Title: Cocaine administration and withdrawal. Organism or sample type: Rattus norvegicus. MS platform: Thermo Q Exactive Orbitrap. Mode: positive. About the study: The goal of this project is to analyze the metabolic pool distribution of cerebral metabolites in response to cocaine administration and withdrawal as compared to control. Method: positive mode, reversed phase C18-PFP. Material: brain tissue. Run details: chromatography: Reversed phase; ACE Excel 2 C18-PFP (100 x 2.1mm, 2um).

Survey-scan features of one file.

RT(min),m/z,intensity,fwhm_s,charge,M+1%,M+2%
4.66,678.9,5.1e4,2,1,32,-
4.66,539.5,3.8e4,2,-,-,-
4.66,540.3,3.8e4,3,-,-,-
4.66,674.6,3.6e4,3,-,-,-
4.66,468.8,3.1e4,2,-,-,-
4.67,551.0,9.6e4,3,-,-,-
4.67,694.1,8.1e4,2,1,50,-
4.67,552.2,5.9e4,3,-,-,-
4.67,555.4,5.9e4,2,1,58,-
4.67,553.8,4.4e4,3,-,-,-
4.68,559.6,8.4e4,3,-,-,-
4.68,705.2,8.2e4,2,1,45,-
4.68,548.3,3.7e4,1,-,-,-
4.68,696.1,3.1e4,4,-,-,-
4.68,577.5,1.2e5,2,1,49,-
4.68,569.7,8.3e4,2,-,-,-
4.68,573.1,6.5e4,2,-,-,-
4.68,564.3,6.5e4,2,-,-,-
4.68,716.1,6.1e4,2,-,-,-
4.68,561.9,4.8e4,2,-,-,-
4.68,554.3,4.5e4,2,-,-,-
4.68,574.2,4.1e4,2,-,-,-
4.69,566.2,6.3e4,2,-,-,-
4.69,579.6,4.0e4,3,-,-,-
4.69,328.4,3.8e4,3,-,-,-
4.70,580.6,8.4e4,3,-,-,-
4.70,582.0,6.5e4,3,-,-,-
4.70,587.3,6.4e4,3,1,45,-
4.70,571.6,6.1e4,2,-,-,-
4.70,575.2,5.6e4,4,-,-,-
4.70,727.2,5.3e4,2,1,52,-
4.70,491.5,4.3e4,2,-,-,-
4.70,484.4,3.3e4,2,-,-,-
4.70,590.7,7.4e4,2,1,55,-
4.70,592.7,6.1e4,4,-,-,-
4.70,583.9,6.1e4,3,-,-,-
4.70,738.2,4.4e4,2,-,-,-
4.70,481.4,3.4e4,3,-,-,-
4.70,492.6,3.4e4,2,-,-,-
4.70,495.5,3.2e4,5,-,-,-
